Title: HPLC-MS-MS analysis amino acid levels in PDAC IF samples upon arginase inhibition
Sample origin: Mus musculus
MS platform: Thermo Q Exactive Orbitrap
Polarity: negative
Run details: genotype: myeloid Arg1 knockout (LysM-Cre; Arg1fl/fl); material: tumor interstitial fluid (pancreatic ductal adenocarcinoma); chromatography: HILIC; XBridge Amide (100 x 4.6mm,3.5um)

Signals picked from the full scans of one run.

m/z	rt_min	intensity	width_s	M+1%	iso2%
185.0123	7.39	2.2e5	11	-	-
98.0246	7.39	2.0e5	67	-	-
187.1119	7.39	1.7e5	11	-	-
89.4170	7.42	7.3e5	13	-	-
172.9858	7.44	6.5e5	15	-	-
201.0576	7.44	2.7e5	18	-	-
146.0460	7.44	2.6e5	23	-	-
331.1168	7.46	2.4e5	12	-	-
269.0542	7.46	1.6e5	11	-	-
82.9723	7.49	2.6e5	14	-	-
231.0453	7.49	1.6e5	10	-	-
140.9861	7.51	2.3e5	20	-	-
188.9718	7.51	2.3e5	8	-	-
242.0782	7.51	1.7e5	7	-	-
243.9678	7.51	1.1e5	7	-	-
232.9978	7.51	1.1e5	15	-	-
283.1037	7.51	6.8e4	8	-	-
128.9596	7.53	6.1e5	13	-	-
215.0327	7.53	4.9e5	10	-	-
229.0483	7.53	4.7e5	10	-	-
130.0815	7.53	1.5e5	6	-	-
118.9307	7.53	1.4e5	13	-	-
99.0450	7.53	1.4e5	7	-	-
143.0350	7.53	1.3e5	7	-	-
217.0297	7.53	1.2e5	8	-	-
110.0247	7.53	1.2e5	50	-	-
133.0523	7.56	4.0e5	60	-	-
123.9020	7.56	3.4e5	30	-	-
92.0342	7.56	3.2e5	17	-	-
102.9566	7.56	2.5e5	11	-	-
201.1133	7.56	1.7e5	12	-	-
221.0661	7.56	1.5e5	7	-	-
254.0153	7.56	1.3e5	27	-	-
198.0748	7.56	1.2e5	8	-	-
214.0489	7.56	1.1e5	8	-	-
119.9469	7.56	1.1e5	11	-	-
165.0226	7.56	1.1e5	17	-	-
212.0234	7.56	9.8e4	6	-	-
175.0013	7.56	9.7e4	25	-	-
127.8973	7.56	4.5e4	23	-	-
